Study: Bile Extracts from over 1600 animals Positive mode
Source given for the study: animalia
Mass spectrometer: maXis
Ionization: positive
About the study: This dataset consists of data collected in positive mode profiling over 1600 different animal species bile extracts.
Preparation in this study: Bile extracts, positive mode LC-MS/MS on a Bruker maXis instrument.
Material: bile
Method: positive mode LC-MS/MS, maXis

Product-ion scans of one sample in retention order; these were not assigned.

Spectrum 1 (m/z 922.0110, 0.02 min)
171.072 [10],
301.137 [12],
421.193 [10],
545.951 [11],
622.017 [11],
677.974 [17],
789.987 [38],
791.006 [10],
861.877 [9],
922.010 [999]

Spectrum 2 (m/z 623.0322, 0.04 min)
289.943 [62],
331.954 [119],
351.960 [90],
393.973 [202],
413.978 [140],
415.971 [153],
455.988 [195],
457.987 [65],
475.989 [201],
477.990 [367],
540.006 [999],
541.012 [125],
558.018 [347],
623.033 [875]

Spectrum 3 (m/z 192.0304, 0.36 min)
95.066 [256],
97.057 [125],
107.054 [362],
108.060 [176],
109.063 [320],
122.069 [999],
124.091 [143],
146.072 [202],
147.058 [138],
149.083 [537],
166.066 [147],
177.066 [222],
190.082 [122],
190.101 [133]

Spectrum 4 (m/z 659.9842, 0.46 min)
164.929 [82],
176.070 [72],
184.973 [64],
188.068 [232],
191.081 [122],
210.051 [999],
211.049 [96],
214.005 [96],
226.023 [218],
271.074 [85],
285.093 [436],
391.012 [74],
401.056 [94],
472.159 [64]

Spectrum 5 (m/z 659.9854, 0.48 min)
176.066 [70],
188.072 [93],
191.075 [74],
210.016 [219],
210.050 [999],
211.051 [172],
214.009 [235],
226.020 [258],
242.004 [70],
271.081 [77],
285.096 [343],
286.094 [93],
397.119 [76],
405.030 [86]

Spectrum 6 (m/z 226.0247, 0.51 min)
95.059 [111],
103.055 [242],
110.046 [77],
110.071 [999],
111.071 [70],
120.080 [924],
121.085 [88],
142.087 [156],
156.074 [132],
157.094 [102],
164.082 [144],
165.089 [67],
166.086 [66],
209.128 [67]

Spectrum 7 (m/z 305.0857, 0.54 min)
120.089 [81],
137.047 [67],
138.059 [85],
142.054 [58],
164.086 [78],
173.044 [999],
174.016 [92],
174.044 [218],
175.038 [66],
176.070 [89],
178.000 [81],
188.066 [272],
194.107 [77],
303.136 [81]

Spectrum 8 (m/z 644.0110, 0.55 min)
169.098 [67],
188.070 [307],
191.072 [104],
210.050 [999],
211.051 [122],
214.006 [138],
226.029 [153],
241.974 [66],
271.074 [123],
285.096 [93],
314.115 [67],
401.016 [74],
401.066 [159],
644.021 [69]

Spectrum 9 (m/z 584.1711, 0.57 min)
176.064 [53],
184.986 [44],
188.068 [61],
191.084 [43],
192.022 [46],
210.050 [999],
211.053 [108],
214.008 [127],
226.027 [95],
229.976 [59],
285.093 [66],
331.073 [47],
397.116 [49],
401.064 [55]

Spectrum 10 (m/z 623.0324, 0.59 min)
210.050 [137],
289.945 [130],
331.957 [82],
351.956 [96],
353.945 [83],
393.972 [194],
413.978 [188],
415.972 [161],
455.992 [231],
475.994 [283],
477.987 [414],
540.005 [999],
558.021 [335],
623.034 [833]

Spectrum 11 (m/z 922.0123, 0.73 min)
148.061 [30],
210.047 [71],
241.131 [42],
258.119 [30],
271.076 [33],
301.112 [42],
379.095 [34],
439.027 [30],
545.148 [29],
665.925 [29],
677.968 [34],
889.074 [31],
918.363 [38],
922.013 [999]

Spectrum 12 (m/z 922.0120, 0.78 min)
160.039 [22],
163.054 [22],
197.015 [21],
214.059 [26],
261.064 [22],
291.070 [32],
338.140 [21],
344.118 [23],
504.179 [23],
702.129 [26],
769.985 [29],
790.003 [25],
861.930 [24],
922.021 [999]
